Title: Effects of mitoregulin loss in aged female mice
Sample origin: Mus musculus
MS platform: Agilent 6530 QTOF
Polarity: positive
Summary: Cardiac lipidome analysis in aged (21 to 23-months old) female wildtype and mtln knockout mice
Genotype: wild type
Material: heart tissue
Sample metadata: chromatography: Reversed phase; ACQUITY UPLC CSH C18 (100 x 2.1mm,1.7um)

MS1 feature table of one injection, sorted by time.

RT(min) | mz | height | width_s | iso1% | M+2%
9.72 | 667.672 | 2.8e3 | 6 | - | -
9.72 | 633.533 | 2.6e3 | 6 | 48 | -
9.72 | 937.639 | 1.8e3 | 7 | 112 | -
9.73 | 853.481 | 1.2e4 | 6 | 52 | 18
9.73 | 784.663 | 5.5e3 | 6 | 55 | -
9.73 | 807.622 | 4.9e3 | 5 | - | -
9.73 | 397.202 | 3.8e3 | 6 | 32 | -
9.73 | 263.128 | 2.7e3 | 5 | - | -
9.73 | 625.428 | 2.1e3 | 6 | 90 | -
9.75 | 653.657 | 2.1e3 | 7 | 42 | -
9.76 | 659.502 | 1.4e4 | 11 | 43 | 18
9.77 | 664.588 | 5.2e3 | 6 | 50 | 29
9.77 | 529.459 | 4.3e3 | 6 | 38 | -
9.77 | 391.285 | 3.2e3 | 107 | 33 | -
9.77 | 808.613 | 2.5e3 | 4 | - | -
9.77 | 811.626 | 2.3e3 | 7 | - | -
9.77 | 502.320 | 2.1e3 | 31 | 48 | -
9.78 | 733.718 | 1.2e4 | 6 | 53 | 18
9.78 | 810.608 | 4.4e3 | 14 | - | -
9.79 | 668.596 | 2.2e4 | 6 | 51 | -
9.79 | 646.614 | 2.2e4 | 6 | 45 | 13
9.79 | 827.698 | 7.7e3 | 8 | 61 | 18
9.79 | 747.733 | 7.0e3 | 6 | 53 | 18
9.80 | 707.703 | 1.9e4 | 6 | 52 | 15
9.80 | 721.718 | 1.1e4 | 7 | 48 | -
9.80 | 684.570 | 4.2e3 | 5 | - | -
9.80 | 719.702 | 2.2e3 | 7 | - | -
9.80 | 693.685 | 2.2e3 | 9 | 52 | -
9.80 | 758.581 | 2.0e3 | 33 | - | -
9.80 | 240.153 | 1.9e3 | 30 | - | -
9.82 | 526.886 | 1.3e4 | 7 | 74 | -
9.82 | 1052.763 | 1.1e4 | 6 | 67 | 58
9.82 | 1288.183 | 4.5e3 | 5 | - | -
9.82 | 782.575 | 2.5e3 | 25 | - | -
9.82 | 626.606 | 2.3e3 | 9 | 51 | -
9.83 | 602.587 | 5.6e3 | 6 | 49 | -
9.83 | 1262.170 | 5.5e3 | 6 | 125 | -
9.83 | 830.656 | 3.5e3 | 11 | 59 | -
9.83 | 1443.259 | 1.9e3 | 5 | 103 | 61
9.83 | 909.691 | 1.9e3 | 9 | 59 | -
9.84 | 658.554 | 6.7e3 | 8 | - | -
9.84 | 891.654 | 3.9e3 | 7 | 71 | 28
9.84 | 839.643 | 3.8e3 | 6 | 57 | 23
9.84 | 856.583 | 2.1e3 | 12 | - | -
9.85 | 746.609 | 9.6e3 | 6 | 55 | 19
9.85 | 732.472 | 4.1e3 | 11 | 55 | 24
9.86 | 113.107 | 1.8e3 | 56 | - | -
9.88 | 767.538 | 5.6e3 | 8 | 58 | -
9.92 | 121.051 | 2.2e3 | 104 | - | -
9.95 | 669.545 | 1.0e4 | 4 | 50 | 14
9.95 | 685.506 | 4.7e3 | 4 | - | -
9.95 | 808.597 | 2.3e3 | 5 | - | -
9.95 | 686.519 | 2.0e3 | 10 | - | -
9.96 | 664.588 | 6.7e3 | 6 | 44 | -
9.96 | 776.652 | 3.8e3 | 10 | 53 | -
9.99 | 638.654 | 3.0e3 | 6 | 38 | -
10.01 | 615.581 | 2.8e4 | 6 | 41 | 10
10.01 | 631.554 | 3.8e3 | 6 | 52 | -
10.01 | 666.684 | 3.5e3 | 7 | 47 | 22
10.02 | 305.157 | 2.6e3 | 23 | - | -
10.03 | 668.476 | 8.8e3 | 6 | 80 | -
10.03 | 669.978 | 3.0e3 | 6 | - | -
10.04 | 225.209 | 6.6e3 | 32 | 22 | 39
10.04 | 445.984 | 2.1e3 | 6 | 69 | -
10.07 | 104.134 | 5.5e3 | 123 | - | -
10.07 | 239.224 | 4.9e3 | 31 | - | -
10.08 | 217.104 | 6.9e3 | 31 | - | -
10.09 | 685.437 | 2.8e3 | 22 | - | -
10.10 | 856.671 | 2.0e3 | 15 | 56 | -
10.10 | 413.267 | 2.0e3 | 30 | - | -
10.10 | 241.220 | 1.9e3 | 35 | - | -
10.11 | 331.160 | 6.3e3 | 18 | - | -
10.11 | 211.193 | 3.2e3 | 32 | - | -
10.12 | 630.580 | 1.6e4 | 6 | 44 | 11
10.12 | 317.145 | 1.1e4 | 18 | 16 | -
10.12 | 608.598 | 9.7e3 | 6 | 40 | 10
10.12 | 261.131 | 7.1e3 | 32 | - | -
10.12 | 303.129 | 6.7e3 | 18 | 13 | -
10.14 | 662.606 | 2.5e3 | 9 | 52 | -
10.14 | 709.717 | 2.4e3 | 8 | 52 | -
10.14 | 918.692 | 2.3e3 | 9 | 66 | 34
10.14 | 646.555 | 1.9e3 | 9 | 50 | -
10.15 | 820.663 | 3.1e3 | 7 | 53 | -
10.17 | 695.560 | 1.9e3 | 6 | 47 | -
10.18 | 832.241 | 2.7e3 | 6 | 75 | 58
10.20 | 680.581 | 8.4e3 | 6 | 48 | -
10.20 | 685.536 | 7.6e3 | 6 | 48 | 13
10.20 | 682.602 | 2.1e3 | 7 | - | -
10.20 | 619.427 | 1.8e3 | 7 | 57 | -
10.21 | 701.512 | 3.8e3 | 6 | 48 | 23
10.22 | 841.709 | 2.2e3 | 9 | 58 | -
10.23 | 810.596 | 4.8e3 | 22 | 53 | 22
10.23 | 810.063 | 3.5e3 | 6 | 79 | 24
10.23 | 819.678 | 3.1e3 | 8 | - | -
10.23 | 540.712 | 1.9e3 | 8 | 84 | -
10.24 | 656.596 | 2.1e4 | 7 | 45 | 12
10.24 | 634.614 | 1.4e4 | 6 | 45 | 11
10.24 | 818.694 | 9.8e3 | 8 | - | -
10.24 | 721.718 | 5.7e3 | 6 | 51 | 19
10.24 | 853.657 | 4.3e3 | 6 | 55 | 25
10.24 | 242.284 | 2.6e3 | 149 | - | -
10.24 | 987.579 | 2.2e3 | 9 | 56 | -
10.24 | 840.676 | 2.1e3 | 7 | - | -
10.24 | 616.600 | 2.0e3 | 9 | - | -
10.24 | 922.662 | 2.0e3 | 9 | 54 | -
10.24 | 1290.199 | 1.9e3 | 5 | 83 | 40
10.26 | 706.599 | 6.0e3 | 6 | 51 | 18
10.26 | 905.670 | 5.0e3 | 7 | 60 | 27
10.26 | 821.706 | 4.1e3 | 6 | 53 | -
10.26 | 735.735 | 3.8e3 | 6 | 54 | -
10.26 | 672.570 | 3.8e3 | 9 | 51 | 20
10.26 | 838.187 | 3.4e3 | 4 | 26 | -
10.27 | 711.554 | 4.4e3 | 8 | 50 | 20
10.27 | 776.670 | 2.2e3 | 8 | 59 | -
10.28 | 727.529 | 2.6e3 | 8 | 54 | -
10.28 | 870.697 | 2.1e3 | 10 | 69 | 37
10.33 | 619.529 | 1.0e4 | 6 | 40 | 13
10.33 | 1217.067 | 2.0e3 | 4 | - | -
10.34 | 635.502 | 4.5e3 | 4 | 42 | -
10.35 | 614.573 | 7.0e3 | 4 | 45 | -
10.35 | 681.485 | 2.8e3 | 18 | - | -
10.35 | 571.429 | 2.2e3 | 5 | - | -
10.36 | 118.086 | 2.7e4 | 109 | 8 | -
10.36 | 844.680 | 6.3e3 | 14 | 56 | -
10.36 | 303.129 | 6.3e3 | 6 | - | -
10.36 | 888.533 | 6.1e3 | 7 | 78 | 52
10.36 | 871.509 | 4.0e3 | 4 | 86 | 58
10.36 | 876.648 | 3.2e3 | 3 | - | -
10.37 | 806.571 | 1.2e4 | 16 | - | -
10.37 | 835.610 | 7.2e3 | 56 | 49 | -
10.37 | 640.589 | 6.0e3 | 6 | 51 | -
10.37 | 894.696 | 4.3e3 | 4 | - | -
10.37 | 808.582 | 3.1e3 | 4 | - | -
10.37 | 787.662 | 2.8e3 | 4 | - | -
10.37 | 778.590 | 2.6e3 | 4 | - | -
10.37 | 793.568 | 2.3e3 | 4 | - | -
10.37 | 358.367 | 2.1e3 | 25 | - | -
10.40 | 893.489 | 6.2e3 | 6 | 85 | 54
10.41 | 645.547 | 3.8e3 | 7 | - | -
10.41 | 330.337 | 2.5e3 | 18 | - | -
10.42 | 195.122 | 1.8e4 | 286 | - | -
10.43 | 650.805 | 1.2e4 | 5 | - | -
10.44 | 840.687 | 4.0e3 | 6 | 72 | -
10.44 | 773.355 | 2.8e3 | 20 | - | -
10.47 | 749.548 | 8.8e3 | 8 | - | -
10.47 | 194.117 | 5.1e3 | 26 | - | -
10.47 | 766.568 | 3.2e3 | 18 | - | -
10.48 | 778.593 | 2.7e3 | 7 | - | -
10.49 | 727.567 | 5.8e3 | 6 | 58 | -
10.49 | 814.681 | 4.4e3 | 6 | - | -
10.50 | 735.734 | 1.7e4 | 6 | 54 | 16
10.50 | 749.750 | 1.6e4 | 6 | 55 | 17
10.50 | 786.609 | 2.7e3 | 6 | - | -
10.50 | 788.631 | 2.6e3 | 4 | - | -
10.50 | 752.566 | 1.8e3 | 124 | - | -
10.52 | 870.696 | 1.6e4 | 6 | 54 | 18
10.52 | 792.562 | 4.8e3 | 15 | - | -
10.52 | 760.588 | 3.3e3 | 7 | 47 | -
10.52 | 808.588 | 3.0e3 | 9 | - | -
10.52 | 802.649 | 2.7e3 | 5 | - | -
10.52 | 782.571 | 2.5e3 | 9 | - | -
10.52 | 787.658 | 2.5e3 | 6 | - | -
10.53 | 723.734 | 2.6e4 | 6 | 54 | 15
10.53 | 812.697 | 1.1e4 | 6 | 63 | -
10.53 | 630.618 | 6.7e3 | 6 | 61 | -
10.53 | 818.716 | 6.5e3 | 6 | 30 | -
10.53 | 807.574 | 6.2e3 | 17 | - | -
10.53 | 836.615 | 3.1e3 | 11 | - | -
10.53 | 656.585 | 3.1e3 | 6 | - | -
10.53 | 811.605 | 2.2e3 | 4 | - | -
10.53 | 664.457 | 2.2e3 | 19 | - | -
10.53 | 758.575 | 2.0e3 | 9 | - | -
10.53 | 721.718 | 1.8e3 | 5 | - | -
10.54 | 604.603 | 1.3e4 | 6 | 48 | 20
10.54 | 695.703 | 2.8e3 | 5 | - | -
10.55 | 852.652 | 3.1e3 | 6 | 60 | -
10.55 | 502.319 | 3.1e3 | 14 | - | -
10.55 | 628.621 | 2.8e3 | 6 | 41 | -
10.55 | 547.373 | 2.0e3 | 5 | - | -
10.56 | 660.570 | 6.8e3 | 6 | 49 | 23
10.56 | 119.089 | 2.0e3 | 11 | - | -
10.60 | 1210.840 | 3.4e3 | 6 | 84 | 36
10.61 | 1196.823 | 5.1e3 | 6 | 72 | 33
10.61 | 1126.746 | 5.0e3 | 6 | 74 | 34
10.62 | 119.125 | 5.3e3 | 288 | - | -
10.63 | 222.112 | 3.0e3 | 66 | - | -
10.65 | 670.611 | 2.0e4 | 8 | 46 | 13
10.65 | 829.713 | 8.8e3 | 15 | 60 | 20
10.66 | 686.585 | 3.3e3 | 14 | 48 | -
10.78 | 685.436 | 2.0e3 | 26 | 52 | -
10.79 | 217.104 | 8.1e3 | 28 | - | -
10.79 | 661.480 | 4.0e3 | 9 | 52 | -
10.79 | 187.060 | 1.8e3 | 64 | - | -
10.80 | 261.131 | 8.5e3 | 28 | - | -
10.85 | 239.224 | 6.7e3 | 29 | - | -
10.85 | 687.555 | 2.9e3 | 7 | 51 | 15
10.86 | 241.221 | 2.2e3 | 31 | - | -
10.87 | 824.655 | 7.1e3 | 9 | 65 | 21
10.87 | 846.638 | 5.4e3 | 9 | 65 | 26
10.87 | 682.599 | 4.9e3 | 7 | 49 | -
